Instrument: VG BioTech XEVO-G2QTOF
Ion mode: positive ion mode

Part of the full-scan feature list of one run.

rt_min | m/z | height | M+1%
11.36 | 615.415 | 4.6e2 | -
11.36 | 661.413 | 4.7e2 | -
11.36 | 661.400 | 5.6e2 | -
11.37 | 187.128 | 3.7e2 | -
11.37 | 139.124 | 6.9e2 | -
11.38 | 188.959 | 5.4e2 | -
11.38 | 422.386 | 3.4e2 | -
11.38 | 171.153 | 6.7e2 | -
11.38 | 526.439 | 3.8e2 | -
11.39 | 429.406 | 7.7e2 | -
11.39 | 174.128 | 5.6e2 | -
11.39 | 452.397 | 3.3e2 | -
11.39 | 384.319 | 3.5e2 | -
11.39 | 340.348 | 3.4e2 | -
11.39 | 382.317 | 5.7e2 | -
11.39 | 436.403 | 3.3e2 | -
11.40 | 251.187 | 5.8e2 | -
11.40 | 622.269 | 4.1e2 | -
11.40 | 406.305 | 3.6e2 | -
11.40 | 279.093 | 6.7e2 | -
11.40 | 174.131 | 3.9e2 | -
11.40 | 436.398 | 3.9e2 | -
11.40 | 620.260 | 3.7e2 | -
11.41 | 406.329 | 7.1e2 | 41
11.41 | 174.127 | 3.6e2 | -
11.41 | 229.140 | 7.2e2 | -
11.41 | 466.415 | 4.5e2 | -
11.41 | 158.097 | 4.2e2 | -
11.42 | 422.304 | 7.2e2 | -
11.42 | 385.348 | 5.8e2 | -
11.42 | 484.414 | 4.9e2 | -
11.42 | 130.160 | 4.2e2 | -
11.42 | 620.270 | 3.6e2 | -
11.42 | 510.436 | 3.3e2 | -
11.42 | 623.286 | 5.8e2 | -
11.45 | 85.077 | 7.0e2 | -
11.45 | 229.142 | 8.2e2 | -
11.45 | 102.093 | 5.9e2 | -
11.45 | 479.280 | 4.7e2 | 27
11.45 | 289.181 | 3.9e2 | -
11.45 | 187.129 | 3.9e2 | -
11.45 | 616.408 | 3.8e2 | -
11.45 | 381.244 | 7.2e2 | 27
11.45 | 170.097 | 5.5e2 | -
11.45 | 181.124 | 4.2e2 | -
11.45 | 661.409 | 3.7e2 | -
11.45 | 615.408 | 8.1e2 | -
11.46 | 382.312 | 4.7e2 | -
11.46 | 147.931 | 5.5e2 | -
11.46 | 88.077 | 4.8e2 | -
11.46 | 114.092 | 3.8e2 | -
11.46 | 382.316 | 5.6e2 | -
11.48 | 149.024 | 4.2e2 | -
11.49 | 251.188 | 6.3e2 | -
11.49 | 182.192 | 4.8e2 | -
11.49 | 252.217 | 3.7e2 | -
11.49 | 187.125 | 3.4e2 | -
11.50 | 139.124 | 5.3e2 | -
11.50 | 339.346 | 4.9e2 | -
11.50 | 158.097 | 4.2e2 | -
11.50 | 170.100 | 4.0e2 | -
11.51 | 130.160 | 4.2e2 | -
11.51 | 629.278 | 8.3e2 | -
11.52 | 1252.524 | 4.9e2 | -
11.52 | 672.288 | 3.3e2 | -
11.52 | 1257.572 | 4.8e2 | -
11.52 | 624.291 | 5.1e2 | -
11.52 | 1251.527 | 3.9e2 | -
11.52 | 274.141 | 7.2e2 | -
11.53 | 1262.564 | 5.9e2 | -
11.53 | 1217.581 | 5.1e2 | -
11.53 | 657.284 | 4.7e2 | -
11.53 | 695.295 | 4.6e2 | -
11.53 | 609.230 | 5.1e2 | -
11.53 | 653.284 | 4.5e2 | -
11.53 | 274.642 | 4.2e2 | -
11.53 | 637.268 | 6.5e2 | -
11.53 | 1257.560 | 5.1e2 | -
11.53 | 671.280 | 7.1e2 | -
11.53 | 1261.553 | 5.9e2 | -
11.53 | 653.266 | 3.8e2 | -
11.53 | 207.163 | 3.5e2 | -
11.54 | 1261.576 | 3.3e2 | -
11.54 | 567.413 | 5.2e2 | -
11.54 | 1258.559 | 4.8e2 | -
11.54 | 595.258 | 3.7e2 | -
11.54 | 695.279 | 5.0e2 | 62
11.54 | 599.415 | 3.8e2 | 28
11.54 | 1235.542 | 3.4e2 | 97
11.55 | 207.158 | 3.4e2 | -
11.55 | 645.250 | 7.0e2 | 47
11.55 | 568.425 | 4.4e2 | 16
11.55 | 567.421 | 6.5e2 | -
11.55 | 672.281 | 5.2e2 | 54
11.55 | 629.268 | 7.4e2 | -
11.55 | 621.279 | 5.6e2 | -
11.55 | 599.408 | 3.4e2 | -
11.55 | 608.238 | 7.7e2 | -
11.55 | 229.143 | 4.6e2 | -
11.56 | 171.150 | 6.8e2 | -
11.56 | 1215.591 | 7.8e2 | -
11.56 | 188.959 | 4.6e2 | -
11.56 | 621.271 | 4.5e2 | -
11.57 | 147.932 | 6.2e2 | -
11.58 | 207.162 | 5.4e2 | -
11.58 | 1212.575 | 3.7e2 | -
11.58 | 391.287 | 3.9e2 | -
11.58 | 215.129 | 4.1e2 | -
11.58 | 139.126 | 3.3e2 | -
11.59 | 88.077 | 4.9e2 | -
11.59 | 1214.587 | 5.2e2 | -
11.59 | 607.224 | 8.3e2 | -
11.59 | 1213.563 | 4.1e2 | -
11.60 | 259.153 | 3.4e2 | -
11.60 | 338.343 | 7.7e2 | 27
11.61 | 139.123 | 5.8e2 | -
11.61 | 182.191 | 4.9e2 | -
11.61 | 382.323 | 4.0e2 | -
11.61 | 139.128 | 4.2e2 | -
11.61 | 215.128 | 4.2e2 | -
11.61 | 285.299 | 3.8e2 | -
11.62 | 655.280 | 4.9e2 | -
11.62 | 391.290 | 4.5e2 | -
11.62 | 174.129 | 4.8e2 | -
11.62 | 170.097 | 4.6e2 | -
11.63 | 103.132 | 4.0e2 | -
11.63 | 609.289 | 6.2e2 | -
11.63 | 338.351 | 5.3e2 | -
11.63 | 190.959 | 5.8e2 | -
11.63 | 188.959 | 5.7e2 | -
11.63 | 158.098 | 4.0e2 | -
11.63 | 113.108 | 3.6e2 | -
11.64 | 382.317 | 5.4e2 | -
11.64 | 102.093 | 5.4e2 | -
11.64 | 139.124 | 5.5e2 | -
11.64 | 252.217 | 3.4e2 | -
11.64 | 279.092 | 8.2e2 | -
11.65 | 621.275 | 3.6e2 | -
11.65 | 252.214 | 3.8e2 | -
11.66 | 158.101 | 3.5e2 | -
11.66 | 113.108 | 4.2e2 | -
11.66 | 85.077 | 6.5e2 | -
11.66 | 171.152 | 5.2e2 | -
11.66 | 609.300 | 6.3e2 | -
11.67 | 251.187 | 5.1e2 | -
11.67 | 215.126 | 5.0e2 | -
11.67 | 130.160 | 4.9e2 | -
11.67 | 207.161 | 7.1e2 | -
11.67 | 150.027 | 5.0e2 | -
11.68 | 436.343 | 6.3e2 | 40
11.68 | 279.096 | 6.2e2 | -
11.68 | 102.093 | 4.5e2 | -
11.68 | 171.149 | 5.4e2 | -
11.68 | 182.190 | 4.5e2 | -
11.69 | 393.294 | 4.3e2 | -
11.69 | 261.150 | 3.8e2 | -
11.69 | 251.185 | 5.3e2 | -
11.69 | 103.130 | 3.9e2 | -
11.70 | 414.272 | 4.9e2 | -
11.70 | 103.132 | 4.2e2 | -
11.70 | 382.319 | 3.4e2 | -
11.70 | 171.151 | 5.5e2 | -
11.71 | 147.932 | 5.7e2 | -
11.71 | 170.098 | 5.5e2 | -
11.71 | 252.218 | 3.6e2 | -
11.71 | 608.280 | 4.3e2 | -
11.71 | 301.160 | 3.4e2 | -
11.72 | 413.261 | 5.2e2 | -
11.72 | 392.290 | 7.8e2 | -
11.72 | 245.116 | 3.7e2 | -
11.72 | 413.272 | 5.0e2 | -
11.72 | 609.298 | 4.6e2 | -
11.73 | 129.057 | 3.8e2 | -
11.73 | 190.958 | 5.4e2 | -
11.73 | 111.094 | 3.5e2 | -
11.73 | 279.161 | 3.4e2 | -
11.73 | 207.160 | 7.8e2 | -
11.74 | 413.266 | 5.2e2 | 37
11.74 | 382.318 | 4.5e2 | -
11.74 | 130.160 | 3.8e2 | -
11.74 | 88.077 | 4.4e2 | -
11.74 | 171.148 | 4.9e2 | -
11.75 | 174.128 | 3.4e2 | -
11.75 | 158.097 | 4.8e2 | -
11.75 | 621.265 | 3.3e2 | -
11.75 | 245.119 | 4.0e2 | -
11.76 | 114.093 | 3.7e2 | -
11.76 | 338.345 | 6.5e2 | -
11.76 | 182.192 | 5.0e2 | -
11.76 | 743.434 | 4.9e2 | -
11.77 | 765.516 | 6.2e2 | -
11.77 | 834.586 | 4.1e2 | -
11.77 | 279.098 | 5.5e2 | -
11.77 | 158.098 | 4.5e2 | -
11.77 | 174.132 | 3.6e2 | -
11.77 | 541.396 | 3.5e2 | -
11.77 | 726.481 | 6.0e2 | -
11.77 | 738.475 | 5.3e2 | -
11.77 | 170.097 | 4.6e2 | -
11.78 | 848.584 | 6.4e2 | -
11.78 | 720.414 | 4.4e2 | -
11.78 | 335.258 | 4.0e2 | -
11.78 | 794.577 | 3.6e2 | -
11.78 | 685.440 | 4.8e2 | -
11.78 | 747.514 | 4.2e2 | -
11.78 | 102.092 | 3.6e2 | -
11.78 | 767.513 | 3.5e2 | 59
11.78 | 766.492 | 3.4e2 | -
11.78 | 786.466 | 7.4e2 | -
11.78 | 698.456 | 5.1e2 | -
11.78 | 182.193 | 4.4e2 | -
11.78 | 831.580 | 3.8e2 | -
11.78 | 778.546 | 6.2e2 | -
11.78 | 686.450 | 5.1e2 | -
11.78 | 739.488 | 5.1e2 | -
11.78 | 790.557 | 3.5e2 | -
11.78 | 567.443 | 3.5e2 | -
11.78 | 461.327 | 4.8e2 | -
11.78 | 768.492 | 4.4e2 | -
11.79 | 743.441 | 7.3e2 | -
11.79 | 787.475 | 5.5e2 | 71
11.79 | 808.523 | 5.2e2 | -
11.79 | 149.025 | 4.7e2 | -
11.79 | 307.227 | 3.7e2 | -
11.79 | 817.551 | 3.6e2 | -
11.79 | 849.577 | 3.4e2 | -
11.79 | 698.443 | 5.8e2 | -
11.79 | 817.561 | 4.7e2 | -
11.79 | 658.420 | 4.6e2 | -
11.79 | 787.461 | 4.3e2 | -
11.79 | 849.602 | 3.5e2 | -
11.79 | 738.483 | 8.1e2 | -
11.79 | 720.411 | 5.9e2 | -
11.79 | 719.382 | 4.7e2 | -
11.79 | 188.959 | 4.7e2 | -
11.79 | 171.149 | 6.1e2 | -
11.79 | 645.404 | 4.1e2 | 47
11.79 | 501.359 | 4.1e2 | 30
11.79 | 822.529 | 3.6e2 | -
11.79 | 726.474 | 4.4e2 | -
11.79 | 679.347 | 3.9e2 | -
11.80 | 759.406 | 5.8e2 | -
11.80 | 766.518 | 7.9e2 | 48
11.80 | 587.459 | 4.5e2 | -
11.80 | 744.443 | 3.3e2 | -
11.80 | 778.556 | 4.0e2 | -
11.80 | 335.265 | 3.5e2 | -
11.80 | 786.478 | 5.3e2 | -
11.80 | 834.582 | 4.7e2 | 38
11.80 | 251.184 | 4.4e2 | -
11.81 | 171.153 | 4.3e2 | -
11.81 | 391.282 | 4.3e2 | -
11.81 | 174.127 | 3.9e2 | -
11.81 | 759.411 | 4.2e2 | -
11.81 | 88.078 | 3.5e2 | -
11.82 | 338.343 | 5.4e2 | -
11.83 | 85.077 | 6.3e2 | -
11.83 | 182.190 | 4.4e2 | -
11.83 | 252.219 | 4.3e2 | -
11.83 | 245.114 | 4.0e2 | -
11.83 | 354.282 | 4.6e2 | -
11.84 | 585.456 | 4.0e2 | -
11.85 | 608.296 | 7.5e2 | -
11.85 | 99.093 | 6.0e2 | -
11.85 | 139.123 | 4.0e2 | -
11.86 | 217.105 | 4.2e2 | -
11.86 | 114.092 | 3.6e2 | -
11.87 | 382.318 | 4.3e2 | -
11.87 | 102.092 | 4.0e2 | -
11.88 | 188.958 | 6.4e2 | -
11.89 | 130.160 | 4.9e2 | -
11.89 | 215.126 | 5.5e2 | -
11.90 | 139.124 | 5.4e2 | -
11.90 | 103.132 | 4.6e2 | -
11.90 | 113.108 | 3.7e2 | -
11.90 | 259.152 | 4.2e2 | -
11.90 | 171.151 | 5.4e2 | -
11.91 | 158.096 | 5.3e2 | -
11.91 | 251.186 | 4.9e2 | -
11.91 | 182.191 | 4.5e2 | -
11.91 | 245.118 | 4.1e2 | -
11.92 | 419.313 | 5.9e2 | -
11.92 | 338.341 | 6.4e2 | -
11.93 | 171.146 | 6.0e2 | -
11.93 | 99.093 | 6.7e2 | -
11.96 | 85.077 | 6.9e2 | -
11.96 | 419.318 | 6.4e2 | -
11.97 | 158.097 | 4.9e2 | -
11.98 | 88.077 | 5.0e2 | -
11.99 | 171.149 | 5.6e2 | -
11.99 | 251.188 | 4.8e2 | -
11.99 | 171.152 | 4.8e2 | -
11.99 | 174.125 | 3.7e2 | -
11.99 | 102.092 | 4.6e2 | -
12.00 | 190.958 | 5.7e2 | -
12.00 | 338.344 | 4.2e2 | -
12.01 | 606.292 | 3.4e2 | -
12.01 | 149.932 | 5.4e2 | -
12.01 | 174.129 | 4.8e2 | -
12.01 | 171.149 | 6.5e2 | -
12.02 | 419.313 | 5.9e2 | -
12.02 | 382.321 | 3.9e2 | -
12.02 | 215.126 | 4.9e2 | -
12.02 | 187.123 | 3.9e2 | -
12.03 | 251.189 | 5.5e2 | -
12.03 | 158.097 | 5.0e2 | -
12.03 | 608.300 | 3.5e2 | -
12.03 | 338.343 | 6.0e2 | -
12.04 | 187.127 | 3.4e2 | -
12.04 | 251.186 | 4.9e2 | -
12.05 | 391.278 | 4.0e2 | -
12.05 | 252.218 | 3.5e2 | -
12.05 | 130.160 | 4.3e2 | -
12.05 | 279.097 | 7.0e2 | -
12.05 | 151.096 | 3.9e2 | -
12.06 | 215.123 | 3.8e2 | -
12.06 | 114.091 | 3.9e2 | -
12.06 | 102.092 | 4.4e2 | -
12.08 | 207.160 | 7.8e2 | -
12.08 | 174.129 | 5.8e2 | -
12.08 | 340.349 | 5.3e2 | -
12.08 | 88.078 | 4.9e2 | -
12.08 | 419.311 | 4.0e2 | -
12.08 | 321.316 | 6.5e2 | 32
12.08 | 354.286 | 3.4e2 | -
12.09 | 606.283 | 4.6e2 | -
12.09 | 250.181 | 4.0e2 | -
12.09 | 228.196 | 7.6e2 | -
12.10 | 382.312 | 4.0e2 | -
12.10 | 382.320 | 3.4e2 | -
12.10 | 259.150 | 3.3e2 | -
12.10 | 170.095 | 3.5e2 | -
12.11 | 182.191 | 4.8e2 | -
12.11 | 187.129 | 3.6e2 | -
12.11 | 228.193 | 6.1e2 | -
12.12 | 251.186 | 6.2e2 | -
12.12 | 607.297 | 5.0e2 | 24
12.12 | 215.128 | 4.2e2 | -
12.13 | 606.287 | 4.5e2 | -
12.14 | 607.292 | 4.9e2 | -
12.14 | 797.511 | 3.9e2 | -
12.14 | 102.093 | 3.9e2 | -
12.15 | 251.188 | 4.9e2 | -
12.15 | 103.132 | 4.4e2 | -
12.15 | 382.319 | 4.5e2 | -
12.15 | 215.127 | 4.7e2 | -
12.15 | 149.932 | 5.5e2 | -
12.16 | 186.151 | 3.3e2 | -
12.16 | 170.097 | 5.8e2 | -
12.16 | 606.281 | 4.0e2 | -
12.17 | 130.160 | 4.3e2 | -
12.17 | 85.077 | 5.1e2 | -
12.17 | 147.932 | 5.8e2 | -
12.17 | 251.183 | 3.8e2 | -
12.19 | 215.130 | 4.2e2 | -
12.19 | 158.098 | 4.5e2 | -
12.19 | 170.098 | 4.4e2 | -
12.19 | 149.024 | 3.6e2 | -
12.19 | 251.187 | 5.0e2 | -
12.20 | 102.092 | 4.6e2 | -
12.20 | 382.320 | 3.7e2 | -
12.20 | 606.286 | 3.4e2 | -
12.21 | 190.958 | 5.5e2 | -
12.21 | 174.129 | 4.1e2 | -
12.22 | 215.129 | 4.6e2 | -
12.22 | 207.158 | 7.2e2 | -
12.22 | 607.298 | 5.0e2 | -
12.22 | 190.962 | 3.7e2 | -
12.23 | 188.959 | 6.3e2 | -
12.23 | 339.344 | 4.1e2 | -
12.24 | 182.192 | 4.4e2 | -
12.25 | 170.097 | 3.5e2 | -
12.25 | 102.093 | 4.4e2 | -
12.27 | 259.152 | 3.5e2 | -
12.28 | 102.091 | 4.0e2 | -
12.28 | 217.104 | 3.6e2 | -
12.29 | 130.162 | 3.4e2 | -
12.30 | 188.955 | 4.9e2 | -
12.30 | 382.315 | 3.6e2 | -
12.30 | 207.161 | 6.5e2 | -
12.30 | 149.932 | 5.2e2 | -
12.31 | 251.186 | 5.4e2 | -
12.31 | 612.189 | 4.0e2 | 50
12.31 | 279.090 | 6.4e2 | -
12.31 | 207.160 | 5.5e2 | -
12.32 | 245.114 | 4.5e2 | -
12.32 | 612.183 | 5.0e2 | -
12.33 | 174.130 | 4.7e2 | -
12.33 | 182.189 | 4.6e2 | -
12.33 | 103.132 | 3.6e2 | -
12.33 | 149.023 | 3.6e2 | -
12.33 | 139.123 | 5.6e2 | -
12.33 | 382.313 | 3.4e2 | -
12.33 | 638.218 | 3.5e2 | -
12.34 | 338.339 | 5.7e2 | -
12.34 | 149.932 | 6.5e2 | -
12.34 | 158.100 | 4.1e2 | -
12.34 | 279.094 | 8.1e2 | -
12.35 | 611.184 | 6.6e2 | -
12.35 | 207.162 | 6.0e2 | -
